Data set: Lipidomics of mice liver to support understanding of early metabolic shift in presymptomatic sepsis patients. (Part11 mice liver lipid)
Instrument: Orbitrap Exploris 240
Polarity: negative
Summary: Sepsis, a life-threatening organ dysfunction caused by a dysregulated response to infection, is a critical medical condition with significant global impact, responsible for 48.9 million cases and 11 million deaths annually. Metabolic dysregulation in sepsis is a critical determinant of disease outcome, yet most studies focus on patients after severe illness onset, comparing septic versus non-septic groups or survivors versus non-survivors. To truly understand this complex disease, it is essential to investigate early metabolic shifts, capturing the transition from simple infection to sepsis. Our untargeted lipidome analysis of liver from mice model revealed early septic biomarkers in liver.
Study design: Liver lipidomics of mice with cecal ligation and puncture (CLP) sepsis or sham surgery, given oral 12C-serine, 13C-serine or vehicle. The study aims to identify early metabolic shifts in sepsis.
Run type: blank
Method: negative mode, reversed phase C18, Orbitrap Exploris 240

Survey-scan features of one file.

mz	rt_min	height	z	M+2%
345.171	18.28	2.7e4	-	-
334.940	18.28	2.6e4	-	-
452.884	18.28	2.5e4	-	-
436.895	18.29	3.5e4	-	-
451.852	18.29	2.8e4	-	-
334.897	18.29	2.6e4	-	-
313.054	18.29	2.6e4	-	-
651.876	18.30	3.1e4	-	-
360.857	18.30	2.9e4	-	-
633.821	18.30	2.7e4	-	-
528.852	18.32	4.2e4	-	-
511.884	18.32	2.7e4	-	-
355.158	18.32	2.5e4	-	-
515.131	18.33	4.0e4	-	-
803.831	18.33	3.6e4	-	-
579.872	18.33	3.5e4	-	-
348.984	18.33	3.3e4	-	-
383.143	18.33	3.1e4	-	-
494.835	18.34	2.5e4	-	-
282.941	18.35	3.3e4	-	-
722.786	18.35	3.1e4	-	-
427.861	18.35	3.0e4	-	-
825.825	18.35	3.0e4	-	-
679.850	18.35	2.8e4	-	-
710.760	18.35	2.7e4	-	-
242.176	18.35	2.7e4	-	-
305.849	18.35	2.5e4	-	-
486.902	18.36	3.8e4	-	-
793.802	18.36	3.6e4	-	-
656.813	18.36	3.6e4	-	-
815.792	18.36	3.0e4	-	-
453.867	18.36	2.9e4	-	-
392.856	18.36	2.8e4	-	-
643.788	18.36	2.7e4	-	-
800.802	18.37	2.9e4	-	-
647.860	18.37	2.8e4	-	-
318.952	18.37	2.6e4	-	-
495.849	18.37	2.6e4	-	-
422.230	18.38	3.2e4	-	-
802.817	18.38	2.9e4	-	-
724.801	18.38	2.8e4	-	-
657.888	18.39	2.9e4	-	-
876.823	18.39	2.8e4	-	-
355.158	18.39	2.6e4	-	-
550.780	18.39	2.5e4	-	-
908.777	18.40	4.2e4	-	-
476.873	18.40	2.9e4	-	-
408.886	18.40	2.7e4	-	-
605.846	18.40	2.6e4	-	-
218.874	18.40	2.5e4	-	-
334.897	18.40	2.5e4	-	-
518.823	18.40	2.5e4	-	-
655.816	18.41	4.0e4	-	-
732.815	18.41	3.1e4	-	-
669.790	18.41	2.8e4	-	-
557.202	18.41	2.5e4	-	-
250.965	18.42	3.0e4	-	-
757.835	18.42	2.7e4	-	-
575.801	18.42	2.6e4	-	-
278.830	18.42	2.5e4	-	-
934.782	18.45	4.4e4	-	-
207.837	18.45	3.9e4	-	-
492.109	18.45	3.7e4	-	-
396.146	18.45	3.6e4	-	-
369.127	18.45	3.5e4	-	-
725.816	18.45	2.9e4	-	-
400.926	18.45	2.9e4	-	-
217.866	18.45	2.6e4	-	-
410.162	18.46	3.2e4	-	-
834.770	18.46	3.1e4	-	-
680.836	18.46	2.9e4	-	-
339.911	18.47	3.5e4	-	-
349.912	18.47	2.7e4	-	-
234.912	18.47	2.5e4	-	-
298.156	18.48	3.3e4	-	-
394.174	18.48	2.6e4	-	-
574.848	18.49	3.7e4	-	-
264.934	18.49	3.5e4	-	-
614.833	18.49	3.0e4	-	-
976.765	18.49	2.9e4	-	-
407.899	18.49	2.7e4	-	-
861.789	18.50	2.8e4	-	-
593.122	18.50	2.7e4	-	-
470.873	18.50	2.6e4	-	-
710.761	18.50	2.5e4	-	-
830.760	18.51	3.9e4	-	-
364.938	18.52	2.9e4	-	-
712.758	18.52	2.8e4	-	-
363.942	18.52	2.7e4	-	-
353.200	18.52	2.5e4	-	-
317.892	18.52	2.5e4	-	-
451.852	18.53	3.5e4	-	-
707.844	18.53	3.0e4	-	-
647.860	18.53	2.6e4	-	-
724.801	18.56	3.6e4	-	-
443.897	18.56	3.0e4	-	-
440.889	18.56	2.8e4	-	-
564.820	18.56	2.7e4	-	-
537.858	18.56	2.6e4	-	-
340.899	18.57	3.4e4	-	-
220.871	18.57	3.3e4	-	-
447.918	18.57	2.6e4	-	-
318.952	18.57	2.5e4	-	-
344.997	18.57	2.4e4	-	-
511.884	18.58	3.6e4	-	-
642.774	18.58	3.3e4	-	-
711.837	18.58	2.9e4	-	-
664.827	18.58	2.9e4	-	-
593.123	18.59	3.5e4	-	-
733.831	18.59	2.9e4	-	-
622.878	18.60	2.8e4	-	-
345.171	18.60	2.6e4	-	-
205.840	18.61	3.9e4	-	-
510.843	18.61	3.4e4	-	-
713.775	18.61	2.6e4	-	-
766.784	18.62	4.1e4	-	-
444.939	18.62	3.0e4	-	-
803.830	18.62	2.9e4	-	-
710.824	18.63	3.4e4	-	-
612.850	18.63	3.0e4	-	-
575.800	18.64	3.2e4	-	-
359.187	18.64	2.6e4	-	-
489.214	18.66	4.2e4	-	-
857.777	18.66	3.8e4	-	-
418.916	18.67	3.7e4	-	-
422.230	18.67	3.2e4	-	-
298.156	18.67	3.2e4	-	-
494.106	18.67	3.1e4	-	-
830.761	18.67	2.9e4	-	-
711.775	18.67	2.8e4	-	-
778.748	18.67	2.7e4	-	-
353.200	18.67	2.6e4	-	-
504.135	18.68	4.0e4	-	-
544.861	18.68	3.1e4	-	-
575.863	18.68	3.0e4	-	-
227.493	18.68	2.8e4	-	-
790.775	18.68	2.5e4	-	-
515.131	18.69	3.4e4	-	-
697.816	18.70	3.8e4	-	-
302.899	18.70	2.9e4	-	-
593.122	18.71	3.6e4	-	-
631.823	18.71	2.9e4	-	-
460.864	18.71	2.7e4	-	-
630.811	18.71	2.6e4	-	-
206.942	18.71	2.6e4	-	-
443.897	18.72	3.4e4	-	-
438.873	18.72	2.7e4	-	-
274.982	18.73	5.3e4	-	-
757.835	18.73	4.2e4	-	-
722.786	18.73	3.1e4	-	-
725.814	18.73	2.9e4	-	-
340.899	18.75	4.2e4	-	-
345.171	18.75	3.0e4	-	-
394.891	18.77	5.2e4	-	-
424.833	18.77	3.4e4	-	-
518.823	18.78	3.3e4	-	-
367.244	18.78	3.1e4	-	-
507.814	18.78	2.9e4	-	-
322.904	18.78	2.9e4	-	-
707.843	18.79	3.3e4	-	-
830.761	18.79	3.0e4	-	-
622.877	18.79	2.8e4	-	-
303.851	18.79	2.6e4	-	-
934.780	18.80	5.2e4	-	-
856.765	18.80	4.5e4	-	-
495.850	18.80	3.7e4	-	-
417.899	18.80	2.9e4	-	-
492.109	18.81	3.2e4	-	-
664.826	18.82	2.8e4	-	-
410.935	18.82	2.8e4	-	-
381.868	18.83	5.2e4	-	-
453.867	18.83	3.3e4	-	-
589.842	18.83	3.2e4	-	-
410.162	18.84	3.9e4	-	-
842.787	18.84	3.8e4	-	-
220.871	18.84	3.4e4	-	-
779.762	18.84	3.3e4	-	-
657.888	18.84	3.2e4	-	-
832.759	18.84	2.9e4	-	-
448.838	18.84	2.7e4	-	-
438.874	18.84	2.5e4	-	-
647.860	18.84	2.5e4	-	-
562.824	18.85	2.6e4	-	-
394.174	18.85	2.6e4	-	-
554.890	18.87	3.4e4	-	-
546.932	18.87	3.0e4	-	-
299.866	18.87	2.8e4	-	-
543.162	18.88	2.9e4	-	-
369.127	18.89	3.3e4	-	-
216.937	18.89	2.7e4	-	-
722.786	18.89	2.7e4	-	-
297.869	18.90	2.7e4	-	-
313.968	18.90	2.5e4	-	-
313.054	18.90	2.5e4	-	-
427.862	18.91	3.8e4	-	-
219.845	18.91	3.7e4	-	-
986.794	18.91	2.9e4	-	-
391.031	18.91	2.8e4	-	-
544.862	18.92	3.6e4	-	-
358.860	18.92	3.6e4	-	-
707.844	18.92	2.8e4	-	-
407.898	18.92	2.6e4	-	-
209.079	18.93	3.7e4	-	-
307.923	18.93	2.9e4	-	-
633.821	18.93	2.8e4	-	-
309.174	18.94	3.8e4	-	-
664.827	18.94	3.5e4	-	-
316.909	18.94	3.5e4	-	-
733.830	18.94	3.0e4	-	-
468.915	18.94	2.6e4	-	-
397.226	18.94	2.5e4	-	-
857.778	18.95	3.9e4	-	-
408.886	18.95	3.3e4	-	-
302.899	18.95	3.1e4	-	-
311.944	18.95	3.0e4	-	-
793.802	18.95	2.8e4	-	-
575.862	18.95	2.6e4	-	-
641.850	18.95	2.5e4	-	-
791.789	18.96	3.2e4	-	-
631.824	18.96	2.9e4	-	-
509.237	18.96	2.8e4	-	-
609.557	18.96	2.7e4	-	-
934.779	18.96	2.6e4	-	-
433.128	18.96	2.5e4	-	-
585.271	18.97	3.2e4	-	-
504.884	18.97	2.8e4	-	-
815.793	18.97	2.8e4	-	-
601.804	18.97	2.7e4	-	-
624.861	18.97	2.7e4	-	-
510.843	18.97	2.7e4	-	-
383.865	18.99	4.1e4	-	-
725.814	18.99	3.7e4	-	-
396.146	18.99	3.7e4	-	-
589.843	18.99	3.6e4	-	-
400.926	18.99	3.5e4	-	-
354.848	18.99	3.4e4	-	-
643.788	18.99	3.3e4	-	-
298.156	18.99	3.2e4	-	-
557.201	18.99	2.8e4	-	-
612.849	19.00	3.2e4	-	-
908.777	19.00	3.1e4	-	-
203.941	19.00	2.6e4	-	-
622.877	19.01	3.7e4	-	-
734.828	19.01	3.4e4	-	-
375.910	19.01	3.1e4	-	-
247.890	19.01	2.6e4	-	-
305.216	19.02	4.2e4	-	-
254.101	19.02	2.7e4	-	-
918.807	19.03	4.2e4	-	-
305.849	19.03	2.9e4	-	-
220.871	19.03	2.8e4	-	-
353.200	19.03	2.7e4	-	-
318.952	19.03	2.7e4	-	-
935.794	19.03	2.5e4	-	-
349.912	19.03	2.5e4	-	-
710.760	19.03	2.5e4	-	-
299.866	19.03	2.5e4	-	-
359.187	19.03	2.4e4	-	-
611.861	19.04	3.7e4	-	-
478.944	19.04	3.6e4	-	-
844.801	19.04	3.5e4	-	-
356.846	19.04	3.5e4	-	-
575.801	19.04	2.8e4	-	-
618.766	19.04	2.7e4	-	-
654.798	19.05	3.5e4	-	-
805.624	19.05	2.5e4	-	-
842.786	19.06	4.0e4	-	-
588.827	19.06	3.4e4	-	-
415.836	19.06	2.5e4	-	-
735.845	19.07	4.1e4	-	-
205.840	19.07	3.7e4	-	-
394.175	19.07	2.8e4	-	-
702.878	19.07	2.6e4	-	-
521.855	19.07	2.4e4	-	-
303.939	19.10	3.4e4	-	-
326.903	19.10	3.4e4	-	-
680.837	19.10	3.2e4	-	-
248.922	19.10	2.7e4	-	-
478.390	19.11	4.3e4	-	-
583.118	19.11	3.6e4	-	-
544.861	19.11	3.4e4	-	-
511.885	19.11	3.1e4	-	-
619.800	19.11	2.9e4	-	-
801.819	19.11	2.8e4	-	-
743.140	19.11	2.5e4	-	-
492.109	19.12	3.4e4	-	-
563.837	19.12	3.1e4	-	-
589.841	19.12	2.5e4	-	-
830.761	19.13	3.8e4	-	-
665.121	19.13	3.3e4	-	-
859.780	19.13	2.7e4	-	-
711.837	19.13	2.6e4	-	-
340.203	19.14	4.9e4	-	-
232.932	19.14	4.2e4	-	-
766.785	19.14	3.2e4	-	-
218.874	19.14	2.5e4	-	-
303.852	19.14	2.5e4	-	-
293.178	19.15	4.8e4	-	-
815.793	19.15	3.2e4	-	-
363.941	19.15	2.5e4	-	-
519.839	19.16	3.9e4	-	-
475.858	19.16	3.9e4	-	-
442.855	19.16	3.2e4	-	-
215.067	19.16	2.6e4	-	-
461.116	19.16	2.6e4	-	-
383.143	19.17	4.1e4	-	-
575.863	19.17	2.9e4	-	-
512.927	19.19	3.5e4	-	-
450.836	19.19	2.9e4	-	-
475.175	19.20	3.9e4	-	-
407.898	19.20	3.0e4	-	-
355.158	19.20	2.6e4	-	-
221.903	19.22	3.7e4	-	-
711.774	19.22	2.6e4	-	-
359.875	19.23	3.8e4	-	-
239.067	19.23	3.1e4	-	-
492.109	19.23	3.1e4	-	-
647.860	19.23	2.9e4	-	-
679.850	19.23	2.8e4	-	-
451.852	19.24	4.5e4	-	-
732.814	19.24	4.2e4	-	-
791.792	19.24	3.2e4	-	-
642.773	19.24	3.2e4	-	-
860.774	19.24	3.1e4	-	-
468.915	19.24	3.1e4	-	-
339.912	19.24	2.7e4	-	-
374.868	19.24	2.6e4	-	-
316.909	19.24	2.6e4	-	-
233.930	19.24	2.6e4	-	-
587.827	19.25	4.4e4	1	-
844.799	19.25	3.7e4	-	-
375.910	19.25	2.4e4	-	-
607.329	19.26	2.7e4	-	-
624.861	19.27	3.2e4	-	-
512.167	19.28	4.2e4	-	-
528.852	19.28	4.0e4	-	-
601.805	19.28	3.3e4	-	-
832.758	19.28	3.1e4	-	-
935.797	19.28	2.9e4	-	-
583.118	19.29	4.1e4	-	-
576.782	19.29	3.0e4	-	-
597.134	19.30	4.0e4	-	-
928.835	19.30	3.7e4	-	-
201.941	19.31	3.6e4	-	-
725.816	19.31	3.0e4	-	-
585.271	19.31	2.8e4	-	-
543.162	19.31	2.7e4	-	-
488.886	19.31	2.6e4	-	-
557.834	19.33	5.2e4	-	-
282.941	19.33	4.5e4	-	-
877.837	19.33	3.9e4	-	-
202.073	19.33	3.1e4	-	-
318.952	19.33	2.8e4	-	-
790.774	19.34	3.5e4	-	-
702.876	19.34	2.9e4	-	-
305.848	19.34	2.6e4	-	-
722.786	19.36	4.2e4	-	-
391.004	19.36	3.7e4	-	-
422.836	19.37	4.6e4	-	-
339.912	19.37	3.3e4	-	-
622.877	19.37	3.2e4	-	-
247.890	19.37	2.9e4	-	-
250.965	19.37	2.7e4	-	-
800.808	19.37	2.6e4	-	-
857.778	19.38	5.1e4	-	-
588.866	19.38	2.8e4	-	-
354.909	19.38	2.8e4	-	-
687.788	19.38	2.6e4	-	-
207.976	19.40	3.4e4	-	-
934.781	19.40	3.4e4	-	-
214.954	19.40	2.5e4	-	-
390.880	19.41	4.9e4	-	-
764.770	19.41	4.0e4	-	-
546.932	19.41	3.7e4	-	-
655.815	19.42	4.3e4	-	-
322.893	19.42	4.3e4	-	-
986.794	19.42	4.1e4	-	-
417.899	19.42	3.7e4	-	-
699.811	19.42	3.2e4	-	-
735.844	19.42	3.0e4	-	-
475.857	19.43	4.2e4	-	-
791.792	19.43	3.6e4	-	-
383.143	19.45	3.4e4	-	-
690.864	19.45	3.1e4	-	-
563.836	19.46	4.0e4	-	-
925.766	19.46	3.3e4	-	-
289.890	19.46	2.4e4	-	-
734.830	19.47	5.0e4	-	-
475.175	19.47	3.9e4	-	-
313.968	19.47	3.0e4	-	-
345.172	19.48	3.0e4	-	-
613.829	19.48	2.7e4	-	-
910.774	19.49	4.3e4	-	-
680.836	19.50	3.3e4	-	-
665.121	19.50	3.0e4	-	-
512.166	19.51	3.8e4	-	-
692.847	19.51	3.4e4	-	-
801.819	19.51	3.4e4	-	-
574.848	19.51	3.0e4	-	-
454.927	19.51	2.5e4	-	-
